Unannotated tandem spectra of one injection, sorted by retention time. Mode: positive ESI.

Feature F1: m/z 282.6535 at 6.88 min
strong (>30%): 107.0861 111.1162 136.9255 139.0540 150.0374 154.9400 199.9417 210.9709 216.1091 225.1074 231.1213 235.1238 243.1109 244.1149 244.1579 252.1306 258.2724 269.1632

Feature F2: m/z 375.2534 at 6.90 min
strong (>30%): 69.0377 113.0576 174.1322 181.9850 184.0690 202.0650 211.9368 213.0008 219.2051 229.9525 278.9186 281.1186 281.3487 282.2736 300.9415 319.8620 325.1626 326.3508

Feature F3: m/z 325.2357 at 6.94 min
strong (>30%): 104.1042 111.0408 125.0017 127.1187 154.9471 184.0704 186.2191 187.2162 190.9746 201.0795 228.9795 253.1107 265.1322 277.8866 284.2923 294.9167 299.8867 319.2328

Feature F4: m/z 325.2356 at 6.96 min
strong (>30%): 105.0724 116.0785 119.0176 121.1032 130.0188 131.0049 139.0399 154.9400 165.0340 185.1216 186.2220 189.0417 198.9754 211.0836 212.9138 252.9524 254.9016 299.1947

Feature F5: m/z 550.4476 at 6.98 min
strong (>30%): 184.0704 256.2625 550.4475
medium (5-30%): 104.1168 141.0641 149.1446 219.1639 257.2614 322.2118 367.1898 395.2679 400.7939 406.0311 407.7161 423.8487 481.2697 509.0880 511.0776

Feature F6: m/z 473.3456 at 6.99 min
strong (>30%): 473.3434
medium (5-30%): 141.0476 147.0389 178.0860 201.2121 209.1346 263.1537 270.2868 284.1983 285.7025 301.2867 303.2093 317.0651 317.1997 342.2710 423.7218 431.2225 451.2502

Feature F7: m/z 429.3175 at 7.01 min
strong (>30%): 311.2966 429.3175
medium (5-30%): 117.0901 124.9996 127.1165 142.9724 148.0078 163.1463 184.0749 210.1889 227.1983 268.1301 282.8892 312.2986 323.7014 341.1777 353.2201 357.2425

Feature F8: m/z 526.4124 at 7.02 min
strong (>30%): 184.0706 197.0769 241.1026 256.2626 276.1621 330.0952 353.3071 382.8894 430.3231 494.3510
medium (5-30%): 155.1131 193.1192 209.1291 223.1721 266.1568 274.2747 415.2694 483.2897

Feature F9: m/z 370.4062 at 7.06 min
strong (>30%): 174.1857 326.3775 370.4020
medium (5-30%): 117.0685 132.0885 141.1279 142.9389 145.1134 166.0679 174.9468 202.2149 230.2422 259.3090 285.9177 297.1032 312.2211 324.3204 353.3875

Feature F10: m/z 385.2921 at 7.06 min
strong (>30%): 136.9285 142.0770 144.9577 149.0936 162.9531 192.9918 193.0996 196.9856 210.9709 226.1799 230.2603 250.9414 284.0911 289.1043 310.8905 324.3777 327.8761 341.1736

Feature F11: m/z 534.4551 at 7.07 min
strong (>30%): 184.0704 219.1738 256.2635 257.2642 473.2932 531.3845 534.4506
medium (5-30%): 141.0370 146.9810 191.1395 209.1231 213.1606 252.1455 256.3177 274.2696 388.7843 395.7766 450.8427

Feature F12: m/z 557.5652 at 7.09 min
strong (>30%): 256.2624
medium (5-30%): 115.0755 154.0420 173.0209 184.0706 240.2285 256.1826 257.2665 264.1514 275.1608 284.0907 284.2933 285.2913 341.2007 427.2537 432.8466 468.3254 518.7747

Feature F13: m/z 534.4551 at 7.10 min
strong (>30%): 256.2626 534.4502
medium (5-30%): 219.1718 220.1762 257.2639 259.1684 274.2749 305.2096 473.2999 474.2943 532.3903
weak (<5%): 104.1084 163.9523 219.1314 416.7941 464.2614 514.8548 531.3806

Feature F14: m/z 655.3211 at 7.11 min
strong (>30%): 133.0984 142.0366 171.0775 184.0730 257.2950 303.1987 313.1186 344.3568 371.1985 487.1444 512.7719 543.1865 544.1998 599.2479 600.2525 637.3010 653.4084 655.3173

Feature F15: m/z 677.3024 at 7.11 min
strong (>30%): 184.0721
medium (5-30%): 104.1123 145.0534 185.0755 186.0726 289.1384 298.0844 313.2726 360.8750 360.9468 424.8810 434.0934 435.2587 452.7343 473.0422 474.0550 495.4412 668.0106

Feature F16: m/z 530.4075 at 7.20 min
strong (>30%): 228.2318 530.4037
medium (5-30%): 122.0200 124.9988 171.0153 185.0758 229.2320 256.2661 283.2841 362.0820 422.3063 491.2705 492.2717 515.0317 515.2845
weak (<5%): 135.0054 265.1324 357.8630

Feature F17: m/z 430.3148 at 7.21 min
strong (>30%): 166.0502 226.9556 247.1719 261.1529 275.1451 290.6866 300.8902 341.1800 361.1969 377.3558 395.3103 398.3255 400.2849 406.2882 409.2990 416.4457 428.3965 430.3107

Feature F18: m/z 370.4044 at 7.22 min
strong (>30%): 370.4026
medium (5-30%): 146.1047 199.0596 202.2151 203.2146 230.2440 249.0797 293.1773 352.3908
weak (<5%): 166.8661 176.1881 204.2309 206.0227 213.2362 263.0055 283.2604 306.6792 368.4106

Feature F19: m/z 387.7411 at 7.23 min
strong (>30%): 341.1783
medium (5-30%): 154.0793 161.9594 162.9430 177.1134 212.1281 254.0038 280.3004 287.3152 294.2135 322.2000 323.1217 328.2366 339.2538 342.1827 343.1770 365.2678 385.1810

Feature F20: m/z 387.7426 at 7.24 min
strong (>30%): 341.1752
medium (5-30%): 65.0563 123.1165 124.0961 140.0337 179.1387 184.0770 209.1376 212.1252 245.1713 267.1894 276.1248 317.1608 341.2269 342.1916 349.1607 375.2603 375.2911

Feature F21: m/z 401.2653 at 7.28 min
strong (>30%): 341.1776
medium (5-30%): 117.1138 179.9902 180.9600 198.9671 202.0567 203.1778 216.0365 229.1963 241.0778 244.9877 270.1595 276.9062 288.1115 311.2887 342.1817 354.3759 399.3060

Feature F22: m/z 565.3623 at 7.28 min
strong (>30%): 565.3586
medium (5-30%): 147.1186 161.0899 165.1619 177.1187 238.8687 267.2123 351.3012 385.1537 406.7451 428.3035 433.7253 434.0235 454.7388 464.8078 504.3178 547.3488 548.3577

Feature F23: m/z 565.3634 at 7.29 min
strong (>30%): 565.3605
medium (5-30%): 101.0565 107.0841 117.0750 125.0951 131.0847 197.9891 209.0542 242.9993 246.1471 271.3114 317.2742 331.2559 355.6875 429.1353 453.2469 490.3591 547.3517

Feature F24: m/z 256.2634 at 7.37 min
strong (>30%): 97.8591 98.9778 102.0887 109.1022 114.0113 116.1063 130.1208 135.1138 162.0048 163.1384 210.9130 216.9214 216.9435 234.9346 236.9510 256.2640
medium (5-30%): 115.9842 212.0121

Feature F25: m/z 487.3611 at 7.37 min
strong (>30%): 487.3623
medium (5-30%): 95.0851 133.0985 168.0628 198.1261 198.9360 212.0179 214.2567 244.0451 256.2732 259.1328 318.1780 390.2012 401.1602 402.1607 403.1785 460.2987 466.3609

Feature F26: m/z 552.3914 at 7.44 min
strong (>30%): 552.3840
medium (5-30%): 185.0726 186.0778 215.1423 257.2746 263.1243 284.2943 285.1711 322.8815 341.1772 342.1738 345.3019 420.7376 437.8222 451.4862 473.3099 493.8835 549.3405

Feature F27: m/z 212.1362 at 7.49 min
strong (>30%): 108.0846 109.0981 111.1204 112.9900 124.0052 127.0872 128.0172 131.0011 132.0062 138.0917 168.9277 176.9863 177.9772
medium (5-30%): 149.0111

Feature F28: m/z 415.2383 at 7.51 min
strong (>30%): 295.1923 313.2048 331.2149
medium (5-30%): 49.0040 104.1055 147.1190 152.9874 184.0720 213.0938 239.2436 241.1417 245.1432 261.1571 296.1910 301.2487 313.2385 331.2584 332.2180

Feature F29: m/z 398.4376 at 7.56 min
strong (>30%): 398.4339
medium (5-30%): 103.0516 123.1120 149.1495 162.9455 180.9588 184.0704 184.2091 192.1362 209.1289 212.2350 223.0459 230.2558 286.3013 338.2427 339.2178 340.2319 352.3605

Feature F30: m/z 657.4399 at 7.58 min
strong (>30%): 267.1215 323.1821 415.1749
medium (5-30%): 121.0616 149.0548 231.1425 259.1670 268.1293 308.2624 311.2548 324.1834 327.2191 353.2619 410.3528 433.1823 471.2332 502.4967 527.3033

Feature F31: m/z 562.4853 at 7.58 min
strong (>30%): 219.1727 284.2925 562.4825
medium (5-30%): 107.0820 146.9834 187.9685 220.1780 231.1364 258.2852 260.9611 285.2982 305.2524 311.1922 329.2065 340.2319 348.6888 485.0792 559.4208

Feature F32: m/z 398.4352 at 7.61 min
strong (>30%): 398.4326
medium (5-30%): 112.0274 119.1001 132.0863 137.1351 143.0824 161.0293 183.1218 184.0731 186.1297 186.2247 198.1011 223.1422 226.9435 230.2443 261.9518 349.2686 360.2408

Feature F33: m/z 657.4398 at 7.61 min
strong (>30%): 259.1679 267.1241 323.1816 324.1944 415.1740 471.2353 520.5151 527.3008 615.3927
medium (5-30%): 165.1695 209.1321 268.1722 283.2296 324.2847 326.2397 433.1959 489.2559 528.3417

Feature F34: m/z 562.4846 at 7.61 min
strong (>30%): 173.1364 262.1772 284.2951 304.2622 562.4815
medium (5-30%): 219.1776 235.1127 244.0329 263.1184 267.9540 284.3494 348.1914 367.2509 395.7763 410.2746 451.1702 455.3156 523.3293

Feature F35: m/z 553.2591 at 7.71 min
strong (>30%): 553.2543
medium (5-30%): 159.1193 184.0706 241.1302 256.2551 257.1676 269.2057 271.2393 298.7650 299.1291 326.2684 341.1742 353.1749 442.4883 475.0649 499.4785 517.0961 538.5120

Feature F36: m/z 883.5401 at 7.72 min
strong (>30%): 553.2554 554.2562
medium (5-30%): 107.0841 140.0714 192.0370 246.2313 283.0328 336.1427 341.3077 348.1357 555.2641 610.7715 618.8497 624.5578 627.5310 646.2459 659.3108 757.4556

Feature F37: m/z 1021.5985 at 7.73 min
strong (>30%): 421.2519 691.3083
medium (5-30%): 380.2897 383.2822 384.4162 413.2773 422.2289 481.3411 487.3379 541.3034 570.2458 621.3819 659.2766 660.3019 692.3137 693.3243 710.5114 816.8413

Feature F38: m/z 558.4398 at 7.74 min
strong (>30%): 256.2614 558.4343
medium (5-30%): 105.1132 184.0752 219.1845 256.3103 257.2670 325.1985 336.1317 343.1989 360.8676 367.1924 476.3445 494.3670 540.4318 555.1979 555.2545 556.6301

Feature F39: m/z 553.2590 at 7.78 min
strong (>30%): 184.0747 256.2598 553.2573
medium (5-30%): 104.9440 222.0992 258.3235 261.1411 283.2570 341.1777 349.2090 417.8671 439.3226 464.3463 490.7952 519.8452 520.2942 524.2396 550.3112

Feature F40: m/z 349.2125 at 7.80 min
strong (>30%): 105.0683 121.0966 123.0788 135.1161 143.0054 175.0309 182.9978 195.0640 219.1711 220.1765 238.8745 271.9438 285.1311 286.9779 293.1804 317.1414 335.1524 337.1606

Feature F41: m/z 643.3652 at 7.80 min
strong (>30%): 141.1680 164.0076 179.0827 184.0784 226.9522 274.1688 282.2735 300.2878 302.0672 334.0816 388.2039 411.3384 464.2285 523.4789 527.1851 541.3677 600.3594 639.4475

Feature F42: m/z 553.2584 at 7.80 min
strong (>30%): 184.0724 198.1849 256.2625 341.1806 553.2565
medium (5-30%): 124.9971 135.0444 145.1013 169.0983 185.0809 256.3133 325.2795 341.2560 348.1911 367.1806 383.1962 395.4757 529.0591

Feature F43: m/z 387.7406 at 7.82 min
strong (>30%): 147.1132 184.0703 185.0808 240.0933 308.6673 311.1866 333.2967 341.1764 341.2210 351.0620 351.1440 352.1846 358.8374 372.3297 376.2777 381.2440 385.1687 385.2480

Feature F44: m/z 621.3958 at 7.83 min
strong (>30%): 621.3913
medium (5-30%): 136.1679 167.1436 226.9554 257.1739 258.1711 279.2749 362.1648 364.2592 372.3032 424.2829 465.2707 467.2942 529.3239 530.3305 554.2488 563.3466 619.4072

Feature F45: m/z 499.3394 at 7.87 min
strong (>30%): 56.9548 124.1227 200.1998 219.1847 228.2278 244.2259 245.2494 283.2647 284.2623 284.2910 332.3394 335.1554 354.3348 378.2758 385.1460 389.3418 467.0490 497.4801

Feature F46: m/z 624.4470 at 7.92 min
strong (>30%): 622.3955 624.4417
medium (5-30%): 155.0089 184.0757 242.9124 323.0750 349.2683 350.8946 381.1550 409.2838 418.3306 431.2637 481.1620 536.2249 554.2366 563.3450 564.3468 621.3779

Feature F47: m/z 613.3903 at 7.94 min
strong (>30%): 125.0594 125.0972 135.0873 145.0991 153.0882 182.1110 195.1009 207.1078 229.0515 235.1338 248.1606 251.1776 256.2590 269.1793 287.1508 298.1716 312.1823 353.3952

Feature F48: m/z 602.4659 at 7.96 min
strong (>30%): 300.2865 602.4626
medium (5-30%): 107.0849 135.0802 135.1151 150.0399 157.0985 175.1521 176.1538 183.1121 201.1275 312.3231 313.3257 418.7702 461.3279 521.4018 542.3405 584.9974

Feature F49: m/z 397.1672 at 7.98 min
strong (>30%): 103.9643 144.0731 147.1167 155.0140 162.1323 239.2284 267.1700 307.2194 335.2646 342.6762 350.2916 356.1295 361.1967 362.3051 365.1495 372.1576 380.2717 383.1733

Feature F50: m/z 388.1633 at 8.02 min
strong (>30%): 88.9014 121.0244 147.1158 149.0269 161.1124 161.1301 181.1193 191.0624 311.1834 314.2027 332.1504 341.1787 342.1750 359.1975 365.1422 373.0671 373.2668 385.3367

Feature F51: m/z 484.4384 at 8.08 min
strong (>30%): 131.0005 139.1127 144.1030 241.2106 253.1139 300.9245 305.8647 309.1992 331.2090 341.2104 401.1606 484.4366
medium (5-30%): 95.0872 173.1233 242.2094 271.0462 279.1580 295.1867

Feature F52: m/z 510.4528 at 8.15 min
strong (>30%): 101.0604 109.1042 123.1318 135.1138 195.0974 233.1728 253.1801 254.1653 255.1651 256.2633 284.2976 329.2135 376.8221 391.2115 420.2731 441.2796 451.3641 508.7982

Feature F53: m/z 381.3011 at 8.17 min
strong (>30%): 46.0483 95.0987 122.0330 157.0985 197.0821 197.1308 211.1458 251.1693 252.0990 257.1612 257.7803 295.1956 311.1852 313.2042 331.2115 343.1928
medium (5-30%): 237.1716 314.2487

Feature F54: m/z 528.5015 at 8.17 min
strong (>30%): 272.2601 283.2601 515.2431 528.4960
medium (5-30%): 119.0871 150.1129 156.0358 184.0759 204.0035 207.0545 255.2478 263.0376 284.2677 352.2559 402.2763 457.3719 466.4619 504.3487

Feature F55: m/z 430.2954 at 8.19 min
strong (>30%): 157.1009 165.0979 213.1634 318.1673 427.4673 428.3401
medium (5-30%): 89.0834 139.0352 142.0770 158.1097 160.1243 166.0832 169.1061 186.0373 223.0886 287.1431 313.1988 320.1537

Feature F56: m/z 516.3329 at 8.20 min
strong (>30%): 248.1267 266.1399 516.3263
medium (5-30%): 110.1038 156.0382 159.1232 202.1207 240.2550 256.2639 257.2433 275.1479 276.2543 341.1866 344.1870 345.1853 404.2143 456.3114 498.8117

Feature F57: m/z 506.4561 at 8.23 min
strong (>30%): 200.2002 228.2319 506.4556
medium (5-30%): 107.0862 112.0323 133.0458 149.1010 201.2011 245.1496 256.2550 302.2232 311.2100 326.2074 354.0989 361.2609 378.3033 380.0029 504.3937

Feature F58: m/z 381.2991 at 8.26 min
strong (>30%): 88.0969 103.0194 106.1189 112.0284 121.0333 122.0331 138.9884 159.1243 184.0714 213.1665 223.0472 225.0508 323.2254 324.2131 339.2276 341.2332 359.2522 360.2862

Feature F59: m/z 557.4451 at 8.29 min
strong (>30%): 378.2873 378.7906
medium (5-30%): 133.9834 165.0544 173.0630 256.2593 324.2559 379.2900 379.7955 380.2875 382.2703 384.4238 387.2961 388.7921 418.2696 418.7752 467.3021 554.5080

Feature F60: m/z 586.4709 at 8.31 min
strong (>30%): 284.2927 285.2954 586.4645
medium (5-30%): 109.1001 130.8252 149.1349 155.1699 171.1140 187.1459 211.1529 226.9583 227.1472 233.1334 236.1496 305.2352 361.0717 426.3708 583.5552

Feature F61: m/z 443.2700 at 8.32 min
strong (>30%): 104.9990 140.9862 181.0471 184.0731 222.0264 240.0164 265.2487 323.2265 324.2321 341.2334 342.2491 359.2475 360.2520
medium (5-30%): 157.1708 159.1192 327.2246 342.4146 394.2981

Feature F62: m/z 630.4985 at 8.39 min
strong (>30%): 284.2924 328.3193 630.4954
medium (5-30%): 136.0889 158.9612 242.9217 247.1309 274.1887 283.1498 288.9147 312.3476 352.3268 381.2952 396.2040 431.2802 490.4632 523.2425 627.0104

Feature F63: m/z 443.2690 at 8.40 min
strong (>30%): 323.2232 341.2334 359.2459 441.3521
medium (5-30%): 95.0851 121.1009 130.9957 184.0756 208.0400 238.1495 248.1511 278.3108 280.2187 341.2852 342.2336 343.2412 360.2544 410.3384

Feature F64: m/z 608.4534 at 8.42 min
strong (>30%): 608.4479
medium (5-30%): 100.0751 139.1102 143.1527 204.0915 279.2708 308.1681 312.3195 317.1961 325.2738 342.1716 343.1915 439.8144 464.3572 494.3396 606.5317
weak (<5%): 198.1289 267.2673

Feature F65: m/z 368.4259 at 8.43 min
strong (>30%): 368.4229
medium (5-30%): 95.0832 136.9371 142.0793 142.9389 143.0364 157.1096 158.1072 159.1142 160.0866 174.9441 183.1163 228.9854 290.9066 306.2472 324.3239 337.1424 366.3593

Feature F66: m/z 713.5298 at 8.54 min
strong (>30%): 184.0730 675.2604
medium (5-30%): 57.0794 109.1479 123.1136 139.1477 159.1191 164.0032 259.2098 272.1242 323.2617 337.2727 530.4506 545.4338 596.8907 656.4346 675.3308 676.2678

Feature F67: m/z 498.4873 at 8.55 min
strong (>30%): 55.9788 228.2299 242.2452 256.2579 283.2645 311.2921 498.4902
medium (5-30%): 158.1571 158.9663 186.2001 215.2256 224.9252 231.0213 231.2602 243.2533 257.2726 297.2839 412.8363

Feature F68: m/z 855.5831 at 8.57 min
strong (>30%): 787.5871 788.5893 797.4896
medium (5-30%): 138.0495 146.9784 184.0724 227.0780 261.1022 430.8999 439.3331 630.7657 669.5121 706.4551 728.5036 764.8569 776.5073 789.6537 823.5731

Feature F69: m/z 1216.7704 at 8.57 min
strong (>30%): 619.3729 620.3796 621.3837
medium (5-30%): 104.1102 156.0679 364.2567 491.3366 492.3203 499.0911 561.4308 564.4103 617.1973 620.5081 622.4098 622.4958 623.4034 760.4517 1101.2875

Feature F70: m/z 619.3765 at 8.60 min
strong (>30%): 619.3734
medium (5-30%): 102.0647 266.1533 292.1360 298.0873 299.2774 311.2870 402.2966 403.3145 477.2132 524.9183 540.3737 549.3432 574.8480 591.4130 616.4569 616.5264 617.3563

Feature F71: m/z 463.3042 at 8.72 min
strong (>30%): 308.6988 329.2350 351.1732 359.1783 377.2970 426.2308 463.2991
medium (5-30%): 124.0358 134.9982 159.0639 260.1005 262.0673 333.1551 342.2303 352.1856 386.9429 395.2343 452.7849

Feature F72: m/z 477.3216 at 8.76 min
strong (>30%): 153.0526 365.1969 477.3174
medium (5-30%): 147.0777 160.1170 171.0706 198.1208 221.1444 227.0845 230.9242 242.9220 265.0968 349.2763 417.3351 429.2922 450.5160 454.0098 475.2171

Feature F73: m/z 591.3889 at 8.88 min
strong (>30%): 591.3834
medium (5-30%): 133.0986 151.1505 175.1179 209.1233 276.1422 313.3364 406.1316 461.2640 475.3990 478.3612 479.2610 480.2597 511.4402 517.3224 588.1431 588.4385 588.5366

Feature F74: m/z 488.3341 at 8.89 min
strong (>30%): 488.3292
medium (5-30%): 166.0883 370.2105 372.1763 398.4240 449.3338
weak (<5%): 155.0971 276.9389 279.1145 349.2162 360.8825 375.2484 389.3372 389.7377 481.2753 482.9173 486.1176 486.3385

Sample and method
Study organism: Bryozoan and Tunicates
Mass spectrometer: maXis
Preparation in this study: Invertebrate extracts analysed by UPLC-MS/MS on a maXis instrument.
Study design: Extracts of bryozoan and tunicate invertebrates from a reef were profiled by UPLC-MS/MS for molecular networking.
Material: invertebrate extract (bryozoan or tunicate)
Method: UPLC-MS/MS, maXis
Study: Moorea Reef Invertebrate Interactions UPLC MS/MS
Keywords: SILAC, Yeast
